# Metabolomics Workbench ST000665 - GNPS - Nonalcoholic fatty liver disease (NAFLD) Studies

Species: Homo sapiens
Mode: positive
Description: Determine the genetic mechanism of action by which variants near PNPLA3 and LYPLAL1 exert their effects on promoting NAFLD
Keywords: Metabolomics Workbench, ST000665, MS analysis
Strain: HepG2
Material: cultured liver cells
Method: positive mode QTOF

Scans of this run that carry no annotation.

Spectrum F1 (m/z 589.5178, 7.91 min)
313.2741 9
314.2775 21
315.2802 24
316.2823 14
552.5095 3
553.5093 3
554.5118 51
572.5204 4
589.5204 100

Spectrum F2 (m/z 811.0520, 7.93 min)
264.2694 35
282.2796 4
612.6082 17
630.6182 55
648.6276 7
792.6707 100

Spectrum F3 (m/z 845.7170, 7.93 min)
184.0732 23
652.6000 7
666.6393 14
776.5807 4
787.6014 16
787.6671 100
828.6901 15
845.7271 12

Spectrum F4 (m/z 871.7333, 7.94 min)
184.0737 18
813.6844 100
871.7341 12

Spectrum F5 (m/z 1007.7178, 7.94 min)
184.0738 13
813.6855 100
1007.7151 20

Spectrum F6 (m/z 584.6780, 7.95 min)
285.2406 21
311.2582 40
313.2740 58
339.2903 20
549.4871 100
566.5751 7
567.4966 7

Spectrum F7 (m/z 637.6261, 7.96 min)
205.1955 5
271.2420 10
272.2457 10
289.2528 16
290.2565 16
313.2741 100
314.2777 94
341.3061 6
342.3087 7
363.2902 18
364.2939 25
602.5217 50
620.5323 22

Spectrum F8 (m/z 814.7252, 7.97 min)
125.0002 7
184.0737 100
185.0763 35
796.6764 16
812.0724 10

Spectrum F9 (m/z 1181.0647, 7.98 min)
313.2736 54
339.2897 35
551.5023 49
569.5126 9
577.5172 69
586.5394 47
595.5289 22
612.5538 100
1181.0593 20

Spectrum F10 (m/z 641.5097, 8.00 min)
313.2694 1
339.2883 2
340.2923 8
341.2971 11
342.2984 4
606.5439 18
624.5569 3
639.4873 1
639.5508 1
641.5117 100

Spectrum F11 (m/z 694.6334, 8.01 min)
83.0867 3
100.1133 59
321.2122 5
322.2127 4
579.5353 28
634.4791 10
694.6355 100

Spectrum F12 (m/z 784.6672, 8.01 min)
184.0736 44
236.2370 12
264.2684 18
586.5923 13
604.6010 49
622.6118 6
766.6550 100

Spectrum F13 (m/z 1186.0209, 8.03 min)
591.4966 33
617.5121 100
1186.0195 35

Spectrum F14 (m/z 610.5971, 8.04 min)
311.2592 47
313.2749 20
337.2770 11
339.2890 85
341.3139 5
575.5027 100
577.5151 6
593.5121 8

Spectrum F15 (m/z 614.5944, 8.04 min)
312.2618 5
313.2737 35
314.2776 57
315.2806 37
339.2895 27
340.2931 52
341.2965 43
342.3092 5
577.5191 5
578.5218 7
579.5226 100
597.5350 11

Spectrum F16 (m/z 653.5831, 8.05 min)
59.0628 31
247.2437 3
339.2877 11
341.3000 2
353.2664 5
354.2720 5
381.3012 4
382.3033 6
576.5150 5
603.5319 15
618.5471 9
635.6085 6
636.5448 5
653.5745 100

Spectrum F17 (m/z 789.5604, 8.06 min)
184.0735 100
185.0762 9
195.0362 28

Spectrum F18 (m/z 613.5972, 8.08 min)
311.2592 9
312.2627 10
313.2741 60
314.2775 61
339.2896 50
340.2933 60
341.3062 11
342.3091 14
577.5182 5
578.5197 100
596.5326 11

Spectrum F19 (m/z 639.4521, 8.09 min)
265.2530 9
266.2565 7
339.2879 83
340.2916 84
603.5329 20
604.5335 100
606.1480 5
622.5459 19

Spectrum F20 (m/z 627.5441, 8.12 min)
327.2902 37
328.2939 41
339.2905 33
340.2943 40
592.5386 100
610.5493 9

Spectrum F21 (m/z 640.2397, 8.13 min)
339.2903 68
340.2936 99
341.2972 52
603.5358 4
604.5384 49
605.5413 100
622.5504 5
623.5532 12

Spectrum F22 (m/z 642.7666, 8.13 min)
339.2889 9
340.2937 26
341.2969 46
342.2994 39
343.3003 17
605.5436 11
606.5457 5
607.5475 100
625.5589 11

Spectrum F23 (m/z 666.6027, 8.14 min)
262.2520 3
339.2899 6
340.2930 10
341.2959 7
342.2995 1
344.3159 2
365.3055 4
366.3109 11
367.3138 7
631.5584 34
648.6262 4
649.5689 9
666.6005 100

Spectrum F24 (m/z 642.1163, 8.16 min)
339.2888 11
340.2935 36
341.2977 44
342.3011 23
343.3077 4
605.5410 5
606.5453 100
607.5439 23
624.5539 7

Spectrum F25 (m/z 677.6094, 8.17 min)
285.2570 5
286.2595 5
303.2693 10
304.2718 9
325.2736 5
339.2890 59
340.2931 50
354.3105 4
377.3052 34
378.3081 45
642.5533 100
660.5621 84

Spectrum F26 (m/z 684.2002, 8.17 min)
147.0675 2
207.0312 3
221.0861 5
266.9962 2
281.0485 3
295.1083 2
341.0173 18
355.0695 15
359.0287 2
400.9890 4
429.0883 28
475.0121 1
684.2009 100

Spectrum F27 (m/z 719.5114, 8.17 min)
184.0742 2
262.2524 2
319.1981 1
321.2104 23
339.2197 2
347.2276 2
377.2352 4
395.2469 1
578.5223 5
584.5734 1
602.5872 9
620.5945 3
659.4943 29
719.5161 100

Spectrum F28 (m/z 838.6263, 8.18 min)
146.9817 5
184.0733 14
217.0182 14
423.3876 4
633.5826 10
643.5302 8
644.5311 53
654.6158 5
655.5629 22
655.6129 34
676.6620 6
697.6126 77
778.6104 8
779.5963 100

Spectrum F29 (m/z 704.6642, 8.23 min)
59.0625 10
111.0922 1
184.0732 16
185.0741 1
405.3250 1
563.4937 2
593.6031 1
628.5936 1
628.6127 2
646.5948 1
686.5743 1
686.6519 1
687.5873 1
704.6641 100

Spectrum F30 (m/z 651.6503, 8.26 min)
59.0628 35
309.3252 2
310.3109 4
327.2883 4
327.3387 2
328.2923 4
341.3049 11
342.3078 11
349.2764 2
350.2766 2
593.5964 19
616.5359 9
634.5469 4
651.6467 100

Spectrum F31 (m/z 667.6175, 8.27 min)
59.0619 8
339.2880 11
340.2906 27
341.2958 30
342.2969 11
366.3075 17
367.3088 24
368.3149 11
594.6043 8
630.5469 7
631.6204 13
632.5592 100
649.6296 88
650.5693 26

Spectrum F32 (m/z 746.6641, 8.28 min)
100.1120 30
184.0721 28
263.2576 2
347.2234 3
348.2257 2
552.6040 45
605.5485 37
628.6069 2
629.6074 11
647.6105 5
686.5062 8
744.2688 2
746.6609 100

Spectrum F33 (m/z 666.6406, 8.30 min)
313.2738 6
314.2776 8
339.2898 16
340.2944 27
341.2983 21
342.3094 8
364.2943 6
365.3034 11
366.3089 15
367.3121 12
392.3247 5
631.5571 100
648.6269 28
649.5687 29

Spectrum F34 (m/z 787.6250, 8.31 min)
116.9686 4
184.0741 21
195.0365 56
593.5983 6
787.6241 100

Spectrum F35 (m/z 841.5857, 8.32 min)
116.9685 6
184.0735 85
195.0362 100
700.6281 4
823.7094 5
841.5945 33

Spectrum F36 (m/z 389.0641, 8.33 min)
116.9686 29
134.9786 4
195.0365 100
371.0545 17
389.0662 5

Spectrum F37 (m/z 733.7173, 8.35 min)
59.0624 4
184.0735 69
185.0757 9
250.2531 14
598.6003 6
616.6000 100
634.6081 27
673.5063 8
733.7176 13

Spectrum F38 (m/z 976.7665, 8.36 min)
634.6493 42
652.6599 100
782.5678 14
918.6904 7
976.7649 78

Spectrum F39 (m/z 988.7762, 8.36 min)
264.2696 7
278.2864 6
628.6396 12
646.6489 83
664.6612 12
808.7051 4
970.7540 100
988.7615 99

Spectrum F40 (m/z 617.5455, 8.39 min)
250.2524 8
251.2560 6
262.2528 10
263.2560 7
313.2753 9
314.2783 21
315.2801 23
316.2827 12
341.3055 7
342.3098 18
343.3123 24
344.3146 13
582.5439 100
599.5970 15

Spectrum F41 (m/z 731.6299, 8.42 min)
59.0623 21
184.0743 16
185.0774 2
341.2974 1
402.3336 1
635.4911 3
646.5441 2
671.4658 2
729.3360 3
731.6227 100

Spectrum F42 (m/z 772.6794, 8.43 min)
100.1132 30
184.0734 78
342.3127 7
373.2484 6
374.2491 5
579.5532 5
630.5596 8
631.5606 100
712.5262 6
772.6767 88

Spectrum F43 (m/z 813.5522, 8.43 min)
184.0741 23
264.2696 18
265.2733 11
615.6270 14
632.6340 9
633.6379 45
651.6472 7
795.6897 100

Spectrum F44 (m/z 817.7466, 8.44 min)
184.0741 100
185.0771 33
186.0782 13
195.0365 17
799.6967 8

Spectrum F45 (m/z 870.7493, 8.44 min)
184.0724 100
185.0776 15
186.0795 8
237.0814 5
614.6271 10
685.5984 7
729.6619 8
794.6796 27
810.5584 5
812.6101 83
812.6903 7
853.7208 6

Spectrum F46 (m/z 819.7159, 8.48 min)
116.9683 1
184.0735 19
185.0762 7
186.0770 6
187.0803 2
195.0365 19
196.0405 6
548.4485 1
759.4736 1
761.5852 7
761.6212 1
815.6775 1
815.7031 1
819.7090 100

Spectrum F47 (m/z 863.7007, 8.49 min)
669.5435 4
680.6307 11
804.6190 23
828.5049 1
863.6970 100

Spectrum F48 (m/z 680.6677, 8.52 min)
59.0631 12
265.2522 5
381.2994 100
409.3300 17
575.5025 17
603.5332 33
604.6101 4
645.5667 9
662.6404 4
663.4566 9
663.5789 6
680.6613 59

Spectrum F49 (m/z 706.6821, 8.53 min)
59.0632 28
184.0727 3
264.2697 2
630.6171 9
648.6273 2
671.5838 1
706.6782 100

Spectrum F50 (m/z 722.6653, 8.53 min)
83.0874 2
100.1129 41
236.2382 2
264.2667 4
265.2715 3
321.2123 3
322.2145 3
587.5955 3
604.6030 6
605.6039 24
623.6155 9
661.4997 2
662.5090 12
722.6653 100

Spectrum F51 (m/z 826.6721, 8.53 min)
184.0723 8
278.2840 17
628.6359 11
646.6466 39
664.6547 4
685.6088 38
808.6993 81
826.6696 100

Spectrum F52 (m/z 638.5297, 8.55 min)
339.2902 100
603.5349 85
620.6249 4
621.5471 9

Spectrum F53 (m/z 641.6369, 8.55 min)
339.2902 44
340.2939 48
341.3060 44
342.3093 49
606.5511 100
624.5638 10

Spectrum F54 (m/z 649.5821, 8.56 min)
252.2699 7
253.2729 5
264.2696 50
265.2732 42
282.2805 12
283.2835 9
601.6104 8
613.6114 30
630.6169 5
631.6188 100

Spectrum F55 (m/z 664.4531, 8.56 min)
271.2423 9
289.2535 19
341.3056 100
363.2892 21
629.5483 35
647.5616 17

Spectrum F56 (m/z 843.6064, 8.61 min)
116.9683 6
184.0736 71
195.0367 100
196.0398 7
843.5977 9

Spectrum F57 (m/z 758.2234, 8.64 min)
147.0652 2
184.0736 7
207.0333 1
221.0841 3
281.0519 16
295.1029 1
299.0608 2
326.9667 2
341.0206 8
355.0721 6
415.0363 6
429.0881 9
503.1088 13
758.2211 100

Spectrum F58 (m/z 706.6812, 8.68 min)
59.0627 16
184.0741 5
381.2988 2
385.3499 1
407.3191 3
409.3318 6
435.3479 2
601.5193 5
607.6167 1
629.5421 1
630.6179 5
671.5958 1
689.5949 2
706.6820 100

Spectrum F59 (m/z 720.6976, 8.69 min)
59.0631 12
184.0741 3
310.3072 2
327.3405 2
338.3429 2
355.3641 2
423.3600 2
579.5315 4
605.5530 3
621.6301 23
644.6353 4
685.6088 2
703.5996 2
720.6990 100

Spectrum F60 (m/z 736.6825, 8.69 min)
100.1131 19
184.0732 8
264.2707 9
265.2732 7
601.6055 4
618.6207 11
619.6233 70
630.6213 4
631.6204 20
637.6287 23
649.6254 4
649.6586 4
701.5781 6
736.6768 100

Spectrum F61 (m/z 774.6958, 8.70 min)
100.1133 28
184.0731 76
185.0794 3
633.5824 14
639.6227 3
657.6426 18
675.6426 7
714.5645 3
772.1168 6
774.6918 100

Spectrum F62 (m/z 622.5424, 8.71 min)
236.2374 24
309.3269 24
310.3138 90
311.3131 52
327.3368 25
328.3405 25
337.3580 22
338.3420 97
339.3448 66
355.3675 25
356.3732 29
473.4006 16
529.4622 39
604.6034 100

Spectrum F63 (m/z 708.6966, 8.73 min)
59.0627 12
310.3130 2
327.3382 2
337.3605 2
338.3438 2
355.3739 2
621.6282 19
632.6270 1
645.6407 7
650.6450 2
650.6749 1
663.6323 1
663.6498 1
708.6938 100

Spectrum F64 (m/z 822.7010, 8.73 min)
184.0740 34
523.3997 100
535.4741 5
603.5358 39
773.6257 6

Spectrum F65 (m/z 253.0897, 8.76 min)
59.0630 42
116.9683 74
134.9789 6
195.0367 100
253.0908 12

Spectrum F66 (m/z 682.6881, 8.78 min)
59.0628 11
250.2530 6
339.2879 8
340.2966 14
341.2956 7
381.3370 6
382.3415 14
383.3438 13
411.3497 7
619.6215 37
624.6268 6
637.6309 16
647.5876 100
665.5874 31

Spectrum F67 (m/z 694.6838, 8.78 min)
59.0629 21
341.3050 3
342.3094 5
343.3101 2
392.3232 3
393.3279 3
395.3145 4
423.3478 4
575.5037 3
579.5329 24
618.6155 6
659.5887 13
677.5985 7
694.6788 100

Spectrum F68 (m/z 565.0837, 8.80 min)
195.0361 24
329.0078 11
371.0544 100
565.0797 6

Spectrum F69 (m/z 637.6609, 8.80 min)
250.2535 22
251.2567 16
264.2685 9
265.2725 8
601.6098 12
619.6206 100

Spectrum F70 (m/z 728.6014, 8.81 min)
119.0491 6
247.1966 6
339.2935 5
365.3240 27
383.3326 100
429.2978 32
431.3171 7
455.3103 17
457.3322 52
534.5618 7
575.5045 82
587.4941 7
643.5366 9
646.6086 8

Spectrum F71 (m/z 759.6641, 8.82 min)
59.0624 12
184.0727 100
185.0772 13
195.0355 12
237.0825 41
238.0861 10
522.6080 8
523.5898 18
618.5956 5
757.1592 5

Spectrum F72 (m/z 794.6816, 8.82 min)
493.3876 10
495.3991 14
521.4203 14
523.4333 5
535.4514 5
549.4614 10
549.4940 7
577.5125 14
605.5530 5
653.5493 16
734.5927 25
734.6420 6
735.5419 6
794.6851 100

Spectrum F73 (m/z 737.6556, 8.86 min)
59.0625 11
179.0033 1
180.0055 1
264.2704 2
433.3265 1
522.5974 1
620.6271 8
620.6750 1
632.6322 8
638.6399 12
650.6435 5
702.5844 2
735.2578 1
737.6534 100

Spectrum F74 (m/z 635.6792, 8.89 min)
100.1128 16
265.2711 9
266.2708 8
536.5736 100
617.6067 6
617.6411 12

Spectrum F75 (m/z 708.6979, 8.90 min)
59.0630 28
264.2694 3
409.3329 16
437.3632 9
465.3979 2
521.4574 2
547.4756 2
575.5038 6
603.5339 4
632.6341 10
650.6500 2
673.5994 1
691.6016 1
708.6950 100

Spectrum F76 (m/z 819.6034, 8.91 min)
116.9677 6
184.0737 73
185.0763 18
186.0775 8
195.0360 100
547.4656 6
583.6354 5
678.6478 5
759.5970 5
760.6202 6
761.5844 51
801.7689 7

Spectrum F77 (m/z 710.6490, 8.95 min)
59.0632 100
60.0659 12
265.2635 9
409.3285 13
410.3344 41
411.3364 22
438.3717 7
576.5172 8
577.5109 8
604.5403 9
605.5400 40
633.6420 13
634.6451 34
693.5876 11

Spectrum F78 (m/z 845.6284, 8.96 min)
116.9680 7
184.0730 11
195.0362 100
196.0394 14
633.6354 5

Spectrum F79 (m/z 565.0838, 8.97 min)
195.0358 27
310.9958 5
329.0077 13
371.0556 100
565.0850 9

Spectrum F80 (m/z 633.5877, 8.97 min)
252.2685 11
253.2713 7
264.2693 100
265.2727 79
282.2799 18
283.2829 14
369.3926 4
603.6271 11
615.6276 41

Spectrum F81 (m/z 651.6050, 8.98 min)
252.2691 11
253.2727 8
264.2690 54
265.2723 47
282.2801 18
283.2834 14
369.3928 4
603.6281 12
615.6268 43
632.6348 6
633.6348 100
635.2855 5

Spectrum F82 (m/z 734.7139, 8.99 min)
59.0622 11
184.0734 54
435.3465 7
437.3611 7
463.3772 21
491.4068 8
519.4380 5
547.4709 20
573.4856 3
601.5200 5
635.6470 14
658.6558 5
699.5981 3
734.7089 100

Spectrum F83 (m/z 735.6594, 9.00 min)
59.0625 21
184.0731 19
185.0765 3
435.3503 3
436.3430 3
438.3598 4
463.3770 4
464.3837 10
492.4123 2
547.4732 5
548.4717 7
602.5149 2
659.6562 3
735.6507 100

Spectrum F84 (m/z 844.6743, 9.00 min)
116.9682 7
184.0738 26
195.0361 100
632.6327 6

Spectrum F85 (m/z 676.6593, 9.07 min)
262.2538 24
264.2695 5
280.2646 4
290.2846 12
640.6378 13
658.6505 100
676.6550 66

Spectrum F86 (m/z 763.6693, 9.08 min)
59.0622 5
184.0730 7
278.2845 22
628.6358 10
646.6492 100
658.6476 5
664.6566 33

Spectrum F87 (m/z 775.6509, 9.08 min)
59.0624 9
184.0732 35
185.0777 5
262.2528 12
290.2813 4
549.5825 9
580.6470 4
581.6426 20
628.6354 5
640.6417 10
658.6486 100
676.6608 34
715.5482 10

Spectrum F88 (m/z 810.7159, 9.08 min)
184.0745 25
313.2743 11
521.4576 17
523.4727 25
537.4503 23
549.4880 62
551.5025 15
565.4814 27
577.5200 73
627.5341 13
750.6267 48
751.5222 20
793.6966 10
810.7133 100

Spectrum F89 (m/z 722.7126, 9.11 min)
59.0626 13
177.1626 3
245.1904 6
405.3538 3
423.3557 59
451.3810 11
547.4716 3
575.5068 6
603.5339 14
646.6503 4
687.6182 19
704.6931 3
705.6266 8
722.7068 100

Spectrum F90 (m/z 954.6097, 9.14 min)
184.0725 11
760.5833 100
869.7289 5
896.7104 25
954.6204 37

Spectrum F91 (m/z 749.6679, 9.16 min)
59.0638 26
184.0728 54
423.3601 21
424.3647 34
477.3940 23
478.4050 21
562.4860 22
576.5109 23
602.5234 30
632.6363 40
650.6602 100
714.6495 30
732.6348 39
732.6671 28
